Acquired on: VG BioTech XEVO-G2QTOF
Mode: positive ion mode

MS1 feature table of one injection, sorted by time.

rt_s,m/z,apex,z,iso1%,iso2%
452,186.982,2.8e2,-,-,-
452,171.994,5.1e2,-,-,-
452,199.992,4.4e2,-,-,-
452,158.004,3.4e2,-,-,-
452,111.520,4.0e2,-,-,-
452,199.987,3.0e2,-,-,-
452,137.988,2.8e2,-,-,-
452,171.152,3.5e2,-,-,-
452,113.963,3.4e2,-,-,-
452,156.967,3.1e2,-,-,-
453,154.992,4.3e2,-,-,-
453,169.978,4.1e2,-,-,-
454,186.985,3.0e2,-,-,-
454,214.255,2.8e2,-,-,-
455,199.989,3.7e2,-,-,-
455,171.992,3.9e2,-,-,-
455,184.984,4.8e2,-,-,-
456,110.519,4.0e2,-,-,-
456,214.257,3.4e2,-,-,-
456,159.967,2.7e2,-,-,-
456,137.988,2.7e2,-,-,-
456,154.991,5.1e2,1,12,-
456,171.994,3.0e2,-,-,-
457,184.986,5.7e2,-,-,-
457,169.978,4.3e2,-,-,-
457,199.989,4.0e2,-,-,-
457,128.952,5.1e2,-,-,-
457,112.520,3.1e2,-,-,-
458,182.986,5.9e2,-,-,-
458,113.965,3.2e2,-,-,-
458,199.987,3.6e2,-,-,-
458,156.967,3.6e2,-,-,-
459,158.003,4.3e2,-,-,-
459,111.524,3.5e2,-,-,-
459,171.992,4.6e2,-,-,-
459,137.989,2.9e2,-,-,-
459,141.959,4.6e2,-,-,-
459,110.519,2.7e2,-,-,-
460,111.520,4.0e2,-,-,-
460,154.990,3.8e2,-,-,-
460,139.988,3.3e2,-,-,-
460,288.294,2.9e2,-,-,-
460,171.995,3.1e2,-,-,-
461,199.991,4.0e2,-,-,-
461,139.990,2.9e2,-,-,-
461,128.954,2.9e2,-,-,-
461,113.965,3.3e2,-,-,-
461,156.968,2.9e2,-,-,-
462,186.981,2.6e2,-,-,-
462,199.988,4.3e2,-,-,-
462,223.988,2.9e2,-,-,-
462,113.961,3.2e2,-,-,-
463,154.990,4.3e2,-,-,-
463,159.966,3.5e2,-,-,-
463,110.521,3.6e2,-,-,-
464,184.988,4.9e2,-,-,-
464,141.958,4.9e2,-,-,-
464,139.986,2.8e2,-,-,-
465,111.520,3.6e2,-,-,-
465,137.988,3.0e2,-,-,-
465,154.988,3.6e2,-,-,-
466,154.994,2.7e2,-,-,-
466,171.149,3.5e2,-,-,-
466,229.103,2.6e2,-,-,-
467,154.990,4.1e2,-,-,-
467,199.984,2.7e2,-,-,-
468,184.986,5.4e2,-,-,-
468,199.988,4.8e2,-,-,-
468,111.519,4.1e2,-,-,-
468,139.990,2.8e2,-,-,-
468,182.985,5.7e2,-,-,-
468,195.994,2.6e2,-,-,-
468,110.520,4.3e2,-,-,-
468,141.958,3.8e2,-,-,-
469,169.980,3.1e2,-,-,-
469,186.985,3.2e2,-,-,-
469,137.988,3.5e2,-,-,-
469,139.989,3.6e2,-,-,-
469,169.975,3.0e2,-,-,-
470,184.989,3.6e2,-,-,-
470,113.963,3.5e2,-,-,-
470,171.993,3.4e2,-,-,-
470,110.523,3.1e2,-,-,-
470,182.961,2.9e2,-,-,-
470,158.004,3.4e2,-,-,-
471,171.154,3.4e2,-,-,-
471,186.979,2.8e2,-,-,-
471,137.989,4.3e2,-,-,-
471,171.150,3.3e2,-,-,-
472,113.964,3.8e2,-,-,-
472,110.523,3.1e2,-,-,-
472,137.986,4.4e2,-,-,-
472,113.017,3.6e2,-,-,-
472,154.992,3.5e2,-,-,-
472,154.989,3.6e2,-,-,-
472,110.519,3.3e2,-,-,-
473,128.951,3.6e2,-,-,-
473,112.519,2.8e2,-,-,-
474,113.964,3.0e2,-,-,-
474,112.519,3.2e2,-,-,-
474,110.521,2.8e2,-,-,-
474,171.992,3.6e2,-,-,-
475,130.966,5.8e2,-,-,-
475,171.995,2.9e2,-,-,-
476,139.990,2.7e2,-,-,-
476,184.983,5.7e2,-,-,-
476,137.986,3.9e2,-,-,-
477,158.002,3.5e2,-,-,-
477,112.518,4.1e2,-,-,-
478,111.521,5.3e2,-,-,-
478,137.990,2.7e2,1,12,-
478,113.016,3.6e2,-,-,-
478,182.982,3.5e2,-,-,-
478,186.979,3.0e2,-,-,-
479,199.989,4.8e2,-,-,-
479,171.994,2.7e2,-,-,-
479,154.990,4.3e2,1,14,-
479,139.988,3.6e2,-,-,-
479,171.150,2.8e2,-,-,-
480,158.005,3.9e2,-,-,-
480,110.518,2.8e2,-,-,-
480,113.019,3.0e2,-,-,-
480,184.989,6.0e2,-,-,-
481,158.003,3.7e2,-,-,-
481,110.521,3.4e2,-,-,-
481,186.983,2.7e2,-,-,-
481,141.959,4.9e2,-,-,-
481,195.993,2.9e2,-,-,-
482,112.520,3.1e2,-,-,-
482,111.520,5.1e2,-,-,-
482,154.993,3.3e2,-,-,-
482,171.993,2.7e2,-,-,-
482,113.017,4.1e2,-,-,-
482,182.982,3.8e2,-,-,-
483,137.988,2.9e2,-,-,-
483,111.523,3.2e2,-,-,-
484,154.991,4.5e2,-,-,-
484,171.151,3.2e2,-,-,-
484,186.982,2.7e2,-,-,-
485,169.976,3.5e2,-,-,-
485,169.978,3.4e2,-,-,-
486,128.951,4.3e2,-,-,-
486,112.521,3.0e2,-,-,-
486,171.989,2.6e2,-,-,-
487,113.962,3.2e2,-,-,-
487,159.967,2.9e2,-,-,-
487,199.988,3.6e2,-,-,-
488,186.984,2.7e2,-,-,-
488,111.521,4.4e2,-,-,-
489,199.986,3.0e2,-,-,-
489,171.151,3.4e2,-,-,-
490,111.522,3.7e2,-,-,-
490,128.953,3.3e2,-,-,-
490,171.151,2.7e2,-,-,-
490,110.521,3.4e2,-,-,-
490,199.988,3.2e2,-,-,-
492,171.995,3.3e2,-,-,-
492,130.969,3.8e2,-,-,-
492,169.978,2.9e2,-,-,-
492,154.993,3.4e2,-,-,-
493,159.966,4.2e2,-,-,-
493,171.992,2.8e2,-,-,-
493,110.522,3.8e2,-,-,-
493,130.965,5.1e2,-,-,-
493,113.018,3.4e2,-,-,-
493,137.988,2.8e2,-,-,-
494,182.985,6.2e2,-,-,-
494,158.002,3.6e2,-,-,-
494,111.524,3.6e2,-,-,-
494,112.519,3.7e2,-,-,-
494,111.521,6.0e2,-,-,-
495,184.984,4.8e2,-,-,-
495,186.982,2.9e2,-,-,-
495,113.016,3.5e2,-,-,-
495,199.990,3.4e2,-,-,-
495,171.151,2.7e2,-,-,-
495,139.991,2.9e2,-,-,-
496,128.951,4.5e2,-,-,-
496,171.147,2.9e2,-,-,-
496,130.967,6.2e2,-,-,-
496,186.984,2.9e2,-,-,-
496,139.988,3.3e2,-,-,-
496,137.986,3.1e2,-,-,-
496,113.015,2.7e2,-,-,-
497,199.988,3.4e2,-,-,-
497,137.989,3.8e2,-,-,-
497,111.522,4.7e2,-,-,-
497,110.520,3.5e2,-,-,-
497,141.959,5.3e2,-,-,-
498,169.977,3.1e2,-,-,-
498,128.954,3.2e2,-,-,-
499,100.510,3.0e2,-,-,-
500,199.988,4.1e2,-,-,-
500,158.003,3.8e2,-,-,-
500,182.989,5.2e2,-,-,-
500,171.993,2.9e2,-,-,-
501,158.003,3.5e2,-,-,-
501,111.522,6.1e2,-,-,-
501,113.963,2.7e2,-,-,-
502,182.984,5.3e2,-,-,-
502,186.981,4.1e2,-,-,-
502,110.522,4.7e2,-,-,-
502,112.521,2.8e2,-,-,-
503,171.153,2.9e2,-,-,-
503,182.986,5.1e2,-,-,-
503,112.519,3.1e2,-,-,-
505,154.989,5.0e2,-,-,-
505,159.965,2.7e2,-,-,-
505,182.986,5.5e2,-,-,-
505,186.982,3.9e2,-,-,-
505,223.190,3.1e2,-,-,-
506,113.016,4.5e2,-,-,-
506,171.992,3.8e2,-,-,-
506,154.993,3.9e2,-,-,-
507,199.989,3.2e2,-,-,-
507,111.523,4.2e2,-,-,-
507,154.991,3.2e2,-,-,-
507,223.189,3.6e2,-,-,-
507,227.034,3.1e2,-,-,-
508,158.003,3.3e2,-,-,-
508,186.986,3.5e2,-,-,-
508,128.951,3.3e2,-,-,-
508,223.192,2.8e2,-,-,-
508,325.238,2.8e2,-,-,-
508,111.117,5.3e2,-,-,-
509,110.521,4.2e2,-,-,-
509,184.006,3.2e2,-,-,-
509,113.965,3.0e2,-,-,-
509,111.525,2.9e2,-,-,-
509,182.984,3.9e2,-,-,-
509,113.016,3.3e2,-,-,-
510,139.990,3.0e2,-,-,-
510,154.992,3.5e2,-,-,-
510,111.521,5.7e2,-,-,-
510,109.522,2.8e2,-,-,-
510,195.991,3.1e2,1,16,-
510,182.986,5.4e2,1,22,-
511,130.966,4.8e2,-,-,-
511,199.987,3.5e2,-,-,-
512,128.951,3.5e2,-,-,-
512,100.510,2.8e2,-,-,-
512,182.985,6.1e2,-,-,-
513,112.516,3.3e2,-,-,-
513,199.988,3.2e2,-,-,-
513,139.987,3.6e2,-,-,-
513,171.147,2.8e2,-,-,-
513,186.979,3.5e2,-,-,-
513,195.991,2.6e2,-,-,-
514,113.966,2.8e2,-,-,-
514,113.017,3.9e2,-,-,-
514,186.985,2.8e2,-,-,-
514,110.520,3.8e2,-,-,-
515,139.986,4.2e2,-,-,-
515,182.960,2.9e2,-,-,-
515,169.977,3.0e2,-,-,-
516,186.981,3.0e2,-,-,-
516,154.991,5.6e2,-,-,-
516,110.521,2.8e2,-,-,-
516,139.992,3.6e2,-,-,-
516,199.987,3.5e2,-,-,-
517,112.520,3.9e2,-,-,-
517,154.988,2.7e2,-,-,-
518,112.522,2.8e2,-,-,-
519,110.521,3.0e2,-,-,-
520,171.150,3.0e2,-,-,-
520,137.988,2.9e2,1,18,-
520,154.988,2.8e2,-,-,-
520,199.173,4.5e2,-,-,-
520,111.519,4.9e2,-,-,-
520,113.019,2.9e2,-,-,-
520,220.174,2.8e2,-,-,-
520,139.986,3.5e2,-,-,-
521,154.988,3.2e2,-,-,-
521,111.522,5.1e2,-,-,-
521,223.990,2.8e2,-,-,-
522,199.172,5.0e2,-,-,-
522,158.002,2.8e2,-,-,-
522,199.169,4.9e2,-,-,-
522,113.964,3.2e2,-,-,-
522,186.983,3.3e2,-,-,-
522,353.267,2.8e2,-,-,-
522,112.520,4.1e2,-,-,-
522,182.963,2.7e2,-,-,-
522,131.534,3.0e2,-,-,-
523,130.008,2.6e2,-,-,-
523,158.005,2.8e2,-,-,-
523,139.988,4.3e2,-,-,-
523,137.989,3.9e2,-,-,-
523,111.525,3.8e2,-,-,-
523,130.967,3.3e2,-,-,-
523,171.992,3.0e2,-,-,-
524,110.519,3.1e2,-,-,-
524,141.959,5.7e2,-,-,-
524,184.991,3.3e2,-,-,-
525,113.017,3.9e2,-,-,-
525,154.989,3.0e2,-,-,-
525,130.008,2.6e2,-,-,-
525,137.986,2.9e2,-,-,-
525,199.989,3.1e2,-,-,-
525,140.997,2.7e2,-,-,-
525,130.970,3.9e2,-,-,-
525,141.956,3.6e2,-,-,-
525,182.963,2.7e2,-,-,-
526,186.983,3.7e2,-,-,-
526,184.983,5.6e2,-,-,-
526,223.991,2.8e2,-,-,-
527,171.151,3.2e2,-,-,-
527,137.989,2.9e2,-,-,-
527,182.985,5.5e2,-,-,-
527,157.999,2.8e2,-,-,-
527,219.176,2.6e2,-,-,-
527,171.149,3.5e2,-,-,-
528,139.992,3.8e2,-,-,-
528,139.986,3.6e2,-,-,-
528,110.521,4.1e2,-,-,-
529,158.001,2.8e2,-,-,-
529,186.983,3.4e2,-,-,-
529,158.004,2.9e2,-,-,-
529,141.983,3.2e2,-,-,-
529,112.519,3.8e2,-,-,-
529,159.966,3.9e2,-,-,-
530,113.017,4.3e2,-,-,-
530,171.151,3.2e2,-,-,-
531,186.980,3.7e2,-,-,-
531,141.959,3.3e2,-,-,-
531,128.951,2.9e2,-,-,-
531,130.969,3.2e2,-,-,-
532,223.986,4.2e2,-,-,-
532,223.990,2.6e2,-,-,-
532,112.518,4.6e2,-,-,-
532,140.996,2.7e2,-,-,-
532,171.148,2.7e2,-,-,-
533,199.988,2.8e2,-,-,-
533,213.147,3.4e2,-,-,-
533,158.001,2.8e2,-,-,-
533,141.959,4.0e2,-,-,-
533,158.004,2.7e2,-,-,-
534,130.969,2.6e2,-,-,-
534,139.987,4.9e2,-,-,-
534,186.985,2.8e2,-,-,-
534,113.018,3.6e2,-,-,-
534,137.986,3.0e2,-,-,-
534,181.123,2.7e2,-,-,-
534,112.518,4.9e2,-,-,-
534,130.965,4.2e2,-,-,-
535,126.972,2.8e2,-,-,-
535,182.985,5.6e2,-,-,-
535,171.993,2.7e2,-,-,-
536,199.987,2.8e2,-,-,-
536,128.950,3.2e2,-,-,-
536,140.995,2.7e2,-,-,-
536,354.288,4.2e2,-,-,-
536,195.994,2.7e2,-,-,-
537,182.963,4.0e2,-,-,-
537,171.146,2.8e2,-,-,-
537,141.957,5.4e2,-,-,-
537,143.960,2.8e2,-,-,-
537,154.990,4.0e2,-,-,-
538,186.982,3.7e2,-,-,-
538,199.988,2.9e2,-,-,-
539,112.521,3.5e2,-,-,-
539,368.301,3.8e2,-,-,-
539,186.981,3.6e2,1,11,21
539,182.963,2.7e2,-,-,-
539,131.534,2.6e2,-,-,-
540,110.523,4.4e2,-,-,-
540,355.289,3.0e2,-,-,-
540,128.950,2.7e2,-,-,-
540,112.520,3.7e2,-,-,-
540,141.959,4.8e2,-,-,-
540,109.522,3.1e2,-,-,-
541,110.521,3.2e2,-,-,-
542,199.991,3.4e2,-,-,-
542,368.304,3.6e2,-,-,-
542,111.524,3.2e2,-,-,-
542,110.522,3.7e2,-,-,-
542,368.298,2.9e2,-,-,-
542,112.518,3.7e2,-,-,-
543,186.985,3.9e2,-,-,-
543,158.004,2.7e2,-,-,-
543,154.991,3.9e2,-,-,-
543,143.961,2.7e2,-,-,-
543,113.017,5.0e2,-,-,-
543,158.002,3.4e2,-,-,-
544,175.118,2.6e2,-,-,-
544,182.961,2.6e2,1,21,-
544,139.988,4.5e2,-,-,-
544,223.990,2.6e2,-,-,-
545,130.008,2.7e2,-,-,-
545,182.983,5.3e2,-,-,-
545,182.985,5.9e2,-,-,-
546,130.965,4.4e2,-,-,-
546,186.982,5.2e2,-,-,-
547,241.887,2.7e2,-,-,-
547,112.516,3.2e2,-,-,-
547,171.148,2.9e2,-,-,-
548,158.001,2.8e2,-,-,-
548,113.964,3.5e2,-,-,-
548,140.996,2.7e2,-,-,-
548,182.966,3.0e2,-,-,-
